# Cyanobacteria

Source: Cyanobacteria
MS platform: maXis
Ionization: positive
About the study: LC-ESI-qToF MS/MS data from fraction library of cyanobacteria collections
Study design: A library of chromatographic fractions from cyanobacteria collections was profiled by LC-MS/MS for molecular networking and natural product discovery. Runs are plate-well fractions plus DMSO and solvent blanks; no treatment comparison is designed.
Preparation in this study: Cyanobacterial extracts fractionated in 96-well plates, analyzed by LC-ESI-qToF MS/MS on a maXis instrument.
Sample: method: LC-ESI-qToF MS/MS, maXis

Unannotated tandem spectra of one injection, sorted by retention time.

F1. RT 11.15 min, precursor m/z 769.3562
++++ (70-100%): m/z 226.949
+++ (30-70%): m/z 465.262 767.489
++ (10-30%): m/z 143.087 158.961 208.140 213.096 220.108 223.134 227.043 249.143 265.963 271.090 279.142 295.252 303.157 327.222 333.012 337.102 338.137 353.253 362.921 380.186 430.916 498.902 566.882 634.924 766.523

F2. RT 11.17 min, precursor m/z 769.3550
++++ (70-100%): m/z 226.950
+++ (30-70%): m/z 327.228 362.922 379.183 430.918 447.254 465.262 466.261 498.900 566.889 767.483
++ (10-30%): m/z 158.963 213.095 247.820 257.153 265.954 272.096 279.138 299.104 303.157 374.205 375.209 463.236 500.905 557.314 765.474 766.516 766.555

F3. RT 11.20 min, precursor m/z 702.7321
++++ (70-100%): m/z 226.951 430.914
+++ (30-70%): m/z 158.962 362.925 498.900
++ (10-30%): m/z 223.144 247.895 259.122 428.928 431.921 497.432 566.895 634.885
+ (0-10%): m/z 121.066 122.094 167.137 243.938 265.963 285.151 358.225 432.255 518.300 528.044 567.890 570.948 669.468 692.845 699.384

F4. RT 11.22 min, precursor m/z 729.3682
++++ (70-100%): m/z 727.456
+++ (30-70%): m/z 225.109
++ (10-30%): m/z 226.949 252.873 265.143 295.132 320.853 418.277 445.307 685.429 725.469
+ (0-10%): m/z 150.124 158.968 202.098 243.935 260.138 307.170 315.183 349.213 369.260 419.292 429.257 445.217 459.320 488.868 630.450 715.490 726.478

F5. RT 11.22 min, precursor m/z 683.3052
++++ (70-100%): m/z 226.954 283.279 681.428
+++ (30-70%): m/z 149.114 150.129 158.971 189.052 207.093 223.114 235.170 276.928 296.943 297.279 338.250 341.220 364.002 417.202 439.216 496.265 538.580 544.396 546.143 599.416 603.027 628.394 680.451 680.494 681.728

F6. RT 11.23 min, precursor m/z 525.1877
++++ (70-100%): m/z 480.512
+++ (30-70%): m/z 455.315 481.514 522.595 523.601
++ (10-30%): m/z 108.073 121.073 136.107 184.887 228.229 256.263 256.961 257.152 257.273 261.159 270.319 298.316 316.723 320.867 339.378 347.293 389.171 397.719 456.311 457.854 460.827 482.519 506.548

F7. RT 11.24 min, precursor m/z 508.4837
++++ (70-100%): m/z 226.946 437.234 438.240 441.293 442.297 502.488
+++ (30-70%): m/z 133.081 223.034 242.938 243.945 256.260 371.163 379.225 381.188 393.220 439.149 443.316 457.322 457.896 468.176 469.329 470.191 470.344 481.511 503.494 505.312 506.337 506.556

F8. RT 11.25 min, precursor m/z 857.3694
++++ (70-100%): m/z 301.211
+++ (30-70%): m/z 226.945 441.293 855.517
++ (10-30%): m/z 150.119 174.935 187.141 252.088 265.961 301.181 329.243 330.112 362.923 411.914 418.299 437.366 438.504 439.500 467.268 468.185 563.280 583.882 753.501 791.428 839.508 840.524 854.590 854.666

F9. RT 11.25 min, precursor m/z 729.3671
++++ (70-100%): m/z 727.460
++ (10-30%): m/z 158.963 225.106 226.106 445.310 459.317 629.456 685.433
+ (0-10%): m/z 167.063 214.097 248.948 271.144 317.148 419.299 445.237 456.309 498.897 584.414 632.435 683.407 686.434 699.501 708.794 709.461 725.479 726.480 726.592 726.665

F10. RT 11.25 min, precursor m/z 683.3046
++++ (70-100%): m/z 226.951
+++ (30-70%): m/z 157.085 209.047 216.922 269.211 305.211 317.208 333.120 379.919 613.334 639.359 663.427 679.506 680.403 681.353 681.415
++ (10-30%): m/z 269.146 336.265 362.936 367.213 388.836 486.170 541.386 591.801 598.315 614.361 655.382 655.902

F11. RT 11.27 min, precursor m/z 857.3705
++++ (70-100%): m/z 301.211 441.296 855.518
+++ (30-70%): m/z 226.948 302.214 315.227 379.911 438.506 442.298 561.301 565.290 583.873 720.854 854.574
++ (10-30%): m/z 243.950 430.910 434.254 439.510 448.260 461.231 466.263 514.876 518.966 566.894 719.850 787.852 854.494 855.592

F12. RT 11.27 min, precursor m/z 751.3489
++++ (70-100%): m/z 325.212 449.265 709.379
+++ (30-70%): m/z 187.077 213.062 326.216 327.151 342.214 356.194 357.206 418.279 431.256 450.264 515.279 710.379 711.375 747.515 748.465 749.466 749.541
++ (10-30%): m/z 221.142 243.149 291.118 318.219 341.204 436.206 447.901 683.431

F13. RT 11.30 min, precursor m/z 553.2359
++++ (70-100%): m/z 497.274
+++ (30-70%): m/z 498.278 551.350
++ (10-30%): m/z 550.626 551.627
+ (0-10%): m/z 133.101 155.063 155.088 226.257 226.950 235.055 269.299 296.345 385.155 393.317 441.216 442.218 443.306 470.218 471.207 479.323 482.263 499.289 509.556 533.318 550.380 551.039 551.555

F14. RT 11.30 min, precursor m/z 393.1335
++++ (70-100%): m/z 134.096 322.250 391.178
+++ (30-70%): m/z 135.106 149.024 150.023 150.133 158.959 173.029 192.105 195.112 226.958 252.172 282.217 290.195 307.149 315.155 323.260 324.248 359.241 373.968 385.871 391.323
++ (10-30%): m/z 377.320 390.271 391.244

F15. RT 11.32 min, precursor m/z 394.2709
++++ (70-100%): m/z 134.095
+++ (30-70%): m/z 64.885 158.963 201.085 203.034 322.250 391.314
++ (10-30%): m/z 130.156 150.020 175.079 200.950 241.936 250.129 250.151 295.236 309.717 323.251 329.320 355.902 357.233 391.196 391.224 392.374

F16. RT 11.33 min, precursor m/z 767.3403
++++ (70-100%): m/z 226.949 465.250
+++ (30-70%): m/z 329.240 430.909 447.253 463.237 498.891 765.470 765.503
++ (10-30%): m/z 134.999 158.960 227.952 253.073 255.094 271.090 297.099 326.193 342.193 359.193 362.248 362.925 464.243 466.261 483.329 559.338 566.891 744.163 764.487

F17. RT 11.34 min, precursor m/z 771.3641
++++ (70-100%): m/z 226.950
+++ (30-70%): m/z 271.092 329.246 465.259 566.882 769.487
++ (10-30%): m/z 158.959 217.160 227.075 227.952 251.150 253.081 297.111 311.138 357.215 359.215 362.922 374.231 430.915 447.243 466.258 498.905 702.859 753.510 758.729 768.459 768.503 769.712

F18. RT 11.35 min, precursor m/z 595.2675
++++ (70-100%): m/z 497.273 525.283
+++ (30-70%): m/z 90.976 111.039 153.120 174.086 227.946 256.954 289.132 317.148 326.022 341.207 362.916 388.861 461.911 466.533 492.084 497.227 497.329 498.270 507.403 526.283 529.381 567.453 592.398 593.362 593.492 593.644

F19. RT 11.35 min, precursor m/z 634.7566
++++ (70-100%): m/z 226.949
+++ (30-70%): m/z 362.927 430.912
++ (10-30%): m/z 95.048 158.961 213.106 232.990 294.957 363.929 429.167 432.904 455.133 498.892 500.431 598.393 632.456 633.225
+ (0-10%): m/z 149.133 189.090 227.034 247.900 367.380 369.102 431.932 500.907 558.553 569.320 593.371

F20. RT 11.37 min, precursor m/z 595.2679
++++ (70-100%): m/z 226.952
+++ (30-70%): m/z 158.971 176.040 184.885 185.905 254.276 256.961 282.321 284.298 291.092 294.148 294.948 309.268 331.170 341.199 353.207 399.289 411.370 525.291 526.288 538.571 539.639 541.443 555.450 592.372 592.815 593.297 593.437

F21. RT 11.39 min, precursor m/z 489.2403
++++ (70-100%): m/z 485.794 487.326
+++ (30-70%): m/z 141.156 184.895 216.923 226.947 240.273 275.173 284.912 285.060 419.152 422.325 434.882 441.330 447.247 447.346 449.280 476.189 486.288 486.376 486.803
++ (10-30%): m/z 189.049 199.142 217.932 268.292 399.269 421.782 445.772

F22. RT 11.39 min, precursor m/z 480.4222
++++ (70-100%): m/z 441.296
++ (10-30%): m/z 256.268 284.291 442.302 477.325 477.508 478.514
+ (0-10%): m/z 133.093 149.019 158.969 188.109 189.016 209.053 228.232 293.177 298.309 311.930 312.081 344.042 413.260 414.229 431.305 440.302 443.305 446.267 477.176 477.227 478.776

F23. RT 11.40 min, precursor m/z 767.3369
++++ (70-100%): m/z 226.950 430.916
+++ (30-70%): m/z 271.091 465.263
++ (10-30%): m/z 158.964 177.050 177.169 223.097 305.187 320.239 329.181 343.131 344.260 361.228 362.925 409.299 431.252 451.280 461.297 466.264 494.278 498.900 561.102 566.887 649.453 702.859 764.501 765.465

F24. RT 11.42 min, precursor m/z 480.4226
++++ (70-100%): m/z 441.294
+++ (30-70%): m/z 256.268 442.300
++ (10-30%): m/z 130.082 149.024 188.103 204.137 242.285 245.182 257.302 270.317 284.292 290.901 293.168 294.175 304.975 333.218 365.244 385.185 396.422 399.288 413.262 420.263 433.277 437.302 464.518 477.217 477.255

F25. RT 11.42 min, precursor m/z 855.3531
++++ (70-100%): m/z 301.211
+++ (30-70%): m/z 577.290
++ (10-30%): m/z 175.077 226.948 227.953 271.095 302.216 353.248 438.501 441.297 442.306 465.264 565.292 578.295 853.506
+ (0-10%): m/z 158.963 254.104 260.077 265.963 316.235 403.274 423.263 431.272 561.285 567.292 718.810 851.801 852.574

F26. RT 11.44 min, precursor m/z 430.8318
++++ (70-100%): m/z 226.949
++ (10-30%): m/z 158.963 429.319
+ (0-10%): m/z 128.146 171.061 177.113 227.016 227.072 227.953 294.938 392.226 397.227 415.249 428.253 429.166 429.237 429.271

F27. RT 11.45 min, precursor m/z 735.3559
++++ (70-100%): m/z 433.268
+++ (30-70%): m/z 325.210
++ (10-30%): m/z 226.955 243.214 271.101 326.216 362.922 430.905 434.278 435.280 732.816 733.442 733.516 733.552
+ (0-10%): m/z 189.166 217.118 218.914 285.853 297.247 353.184 430.948 461.266 558.878 598.106 699.769 711.732 713.612 731.447

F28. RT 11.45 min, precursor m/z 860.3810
++++ (70-100%): m/z 857.526
+++ (30-70%): m/z 226.953 441.297 856.520 858.538
++ (10-30%): m/z 119.084 122.097 176.084 228.186 234.155 301.205 302.213 316.234 324.156 356.107 386.881 438.501 439.502 442.287 447.896 448.261 459.208 469.341 565.307 578.294 728.490 754.291 858.691

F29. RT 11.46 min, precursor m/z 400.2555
++++ (70-100%): m/z 175.074
++ (10-30%): m/z 176.080 265.960
+ (0-10%): m/z 129.986 137.056 175.132 177.080 197.972 225.137 226.887 257.091 311.297 315.093 386.303 397.342

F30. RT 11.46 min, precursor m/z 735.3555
++++ (70-100%): m/z 433.267
+++ (30-70%): m/z 325.213 434.273
++ (10-30%): m/z 226.949 326.215 430.913
+ (0-10%): m/z 135.118 171.042 233.817 265.959 339.231 343.193 362.932 432.256 435.277 634.879 733.459 733.550 733.827

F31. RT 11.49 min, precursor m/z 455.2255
++++ (70-100%): m/z 413.260
+++ (30-70%): m/z 341.284 414.268 452.473 452.516 453.227 453.298
++ (10-30%): m/z 133.097 158.964 184.892 185.103 218.917 231.145 252.863 259.077 275.114 289.087 290.095 315.145 320.877 341.240 393.182 395.212 413.217 449.304 452.320 452.791 453.362

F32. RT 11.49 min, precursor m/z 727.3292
++++ (70-100%): m/z 449.266 685.435 686.447
+++ (30-70%): m/z 226.951 311.319 453.292 687.442 695.495 725.484
++ (10-30%): m/z 145.065 150.131 164.079 175.114 186.144 207.116 217.140 218.130 239.108 271.128 285.138 295.132 303.241 321.169 329.203 420.909 459.893 556.990 707.419

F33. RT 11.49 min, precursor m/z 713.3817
++++ (70-100%): m/z 226.951
+++ (30-70%): m/z 151.076 163.110 241.069 271.082 291.269 423.252 431.251 441.255 473.285 709.501 711.434
++ (10-30%): m/z 197.184 226.905 229.044 248.133 258.965 269.957 273.140 294.312 315.101 330.041 402.935 427.314 437.297 464.247 675.267 710.486

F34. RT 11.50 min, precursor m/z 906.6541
++++ (70-100%): m/z 537.226 631.253
+++ (30-70%): m/z 226.949 538.227 555.238 581.217 903.562
++ (10-30%): m/z 158.963 430.920 516.283 539.239 556.242 566.886 582.215 587.260 588.263 599.214 613.242 614.240 632.254 633.252 634.876 770.855 904.559
+ (0-10%): m/z 362.927 512.242 557.222 631.325

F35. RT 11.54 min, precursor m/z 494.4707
++++ (70-100%): m/z 226.950 455.309
+++ (30-70%): m/z 158.969 429.372 492.289 492.537
++ (10-30%): m/z 163.112 232.126 244.283 268.298 270.284 275.163 291.194 318.011 325.190 359.809 361.191 362.949 378.819 381.185 425.137 430.941 451.394 455.113 456.307 457.327 491.519 492.794

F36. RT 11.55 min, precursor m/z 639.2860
++++ (70-100%): m/z 226.951 283.260 569.316 570.310
+++ (30-70%): m/z 158.964 228.960 258.143 282.978 287.137 301.181 335.271 349.229 366.071 413.262 469.354 504.313 504.956 521.713 570.344 617.405 636.412 636.747 637.265 637.359 637.406 637.443
++ (10-30%): m/z 242.917 496.381

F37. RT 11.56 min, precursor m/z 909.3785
++++ (70-100%): m/z 537.224 631.254
+++ (30-70%): m/z 226.954 538.224 555.236 556.233 581.216 587.265 613.246 632.251
++ (10-30%): m/z 291.221 362.924 433.272 449.350 511.251 512.250 514.224 557.242 571.230 572.237 582.223 588.266 614.243 633.257 634.865 702.864 770.851
+ (0-10%): m/z 569.249

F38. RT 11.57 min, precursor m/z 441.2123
++++ (70-100%): m/z 438.503 439.503
++ (10-30%): m/z 438.235 439.231
+ (0-10%): m/z 139.114 165.011 173.009 185.114 200.205 203.112 209.045 214.253 215.260 231.820 260.893 268.957 287.208 304.035 315.157 315.260 371.165 395.311 403.343 409.750 437.234 438.330 439.300 439.332

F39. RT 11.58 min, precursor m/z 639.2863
++++ (70-100%): m/z 569.307 636.421
+++ (30-70%): m/z 129.982 158.971 160.975 162.014 184.116 200.943 215.115 219.094 226.950 229.132 230.115 232.096 271.151 272.943 283.293 311.281 312.303 432.931 445.240 470.325 540.384 619.721 636.637 637.364 637.451 637.642

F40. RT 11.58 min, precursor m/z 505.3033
++++ (70-100%): m/z 437.232 438.243 503.289
+++ (30-70%): m/z 140.953 166.053 171.062 184.888 185.914 257.140 262.122 270.314 284.295 301.984 334.110 343.966 356.750 368.943 399.233 411.280 421.220 422.974 439.142 441.292 443.942 487.306 502.398 502.493 503.504

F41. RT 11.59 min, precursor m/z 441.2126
++++ (70-100%): m/z 438.501 439.505
++ (10-30%): m/z 306.903 438.233 439.236 439.325
+ (0-10%): m/z 128.086 158.963 213.013 218.099 270.974 284.294 285.097 286.307 301.140 310.844 313.044 315.153 327.213 355.199 378.184 381.321 389.194 399.268 400.350 405.238 436.418 439.669

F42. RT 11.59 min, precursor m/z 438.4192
++++ (70-100%): m/z 371.166
+++ (30-70%): m/z 172.115 216.916 243.941 244.264 268.301 273.064 273.920 300.961 305.166 321.861 329.683 355.180 369.078 369.156 395.245 401.167 402.264 420.223 423.992 435.302 436.285

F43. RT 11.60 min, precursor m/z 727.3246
++++ (70-100%): m/z 685.441 686.433 725.472
+++ (30-70%): m/z 158.962 161.093 214.124 233.112 242.084 271.144 295.118 297.196 320.859 337.134 340.971 392.258 423.304 463.247 522.603 525.295 567.430 632.415 640.145 686.636 687.148 687.440 723.357 723.517 724.508

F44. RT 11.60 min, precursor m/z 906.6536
++++ (70-100%): m/z 537.230 631.249
+++ (30-70%): m/z 226.950 555.237 581.212 903.565 904.564
++ (10-30%): m/z 294.935 362.924 498.896 538.228 556.237 566.242 569.254 582.216 587.265 600.226 613.240 614.246 632.258 633.256 634.871 702.858 770.847 904.483
+ (0-10%): m/z 494.574 520.242 585.242

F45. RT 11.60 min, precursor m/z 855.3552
++++ (70-100%): m/z 301.210 441.293
+++ (30-70%): m/z 173.145 209.137 226.952 261.220 335.052 415.115 430.915 431.279 565.288 566.885 568.886 721.854 853.607
++ (10-30%): m/z 335.201 362.930 378.853 417.272 447.895 581.330 608.900 621.450 622.363 638.907 680.145 759.421 853.489

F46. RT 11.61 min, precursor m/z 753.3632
++++ (70-100%): m/z 449.265
+++ (30-70%): m/z 273.145 327.229 358.211 450.269 751.492
++ (10-30%): m/z 187.070 226.951 274.149 359.216 431.257 432.253
+ (0-10%): m/z 287.163 312.210 328.232 343.188 360.220 362.927 364.193 448.903 451.273 452.297 684.453 710.389 711.386 735.501 749.521 751.770

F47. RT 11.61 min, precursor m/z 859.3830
++++ (70-100%): m/z 857.532
+++ (30-70%): m/z 301.214 855.509
++ (10-30%): m/z 131.160 136.114 159.966 226.950 308.292 321.173 356.123 359.131 417.285 434.256 439.505 441.310 442.300 447.249 447.902 463.280 465.257 469.328 537.257 561.422 577.275 719.862 720.653 823.522 856.519

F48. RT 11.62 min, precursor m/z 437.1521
++++ (70-100%): m/z 107.964 109.096 158.966 184.884 200.137 225.101 231.069 241.180 243.112 270.313 283.259 284.302 286.318 305.076 313.045 317.879 320.862 340.343 355.181 371.255 393.256 434.123 434.217 434.271 435.306 435.342
+++ (30-70%): m/z 214.254 226.947

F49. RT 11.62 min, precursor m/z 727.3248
++++ (70-100%): m/z 226.951 685.436
+++ (30-70%): m/z 158.962 175.146 217.160 249.156 281.113 320.855 343.293 358.202 385.174 395.295 430.908 447.315 449.239 454.315 454.858 456.833 457.859 482.904 659.588 671.507 686.445 724.579 725.423
++ (10-30%): m/z 216.917 233.110 470.920

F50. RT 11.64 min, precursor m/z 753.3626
++++ (70-100%): m/z 327.231 449.266 751.487
+++ (30-70%): m/z 273.145 450.269
++ (10-30%): m/z 226.951 274.142 295.127 328.234 431.252 750.492
+ (0-10%): m/z 171.071 187.073 192.112 228.075 296.138 311.162 329.232 369.169 432.261 433.264 451.274 453.294 478.228 479.239 599.372 735.503 750.550

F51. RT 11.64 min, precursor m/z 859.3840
++++ (70-100%): m/z 857.537
+++ (30-70%): m/z 226.951 856.513
++ (10-30%): m/z 131.158 150.126 158.962 170.160 217.104 243.944 265.959 301.221 302.204 319.997 333.949 343.234 409.117 441.301 477.328 495.251 536.275 565.294 680.976 839.522 855.515 855.689 856.727 857.664 857.725
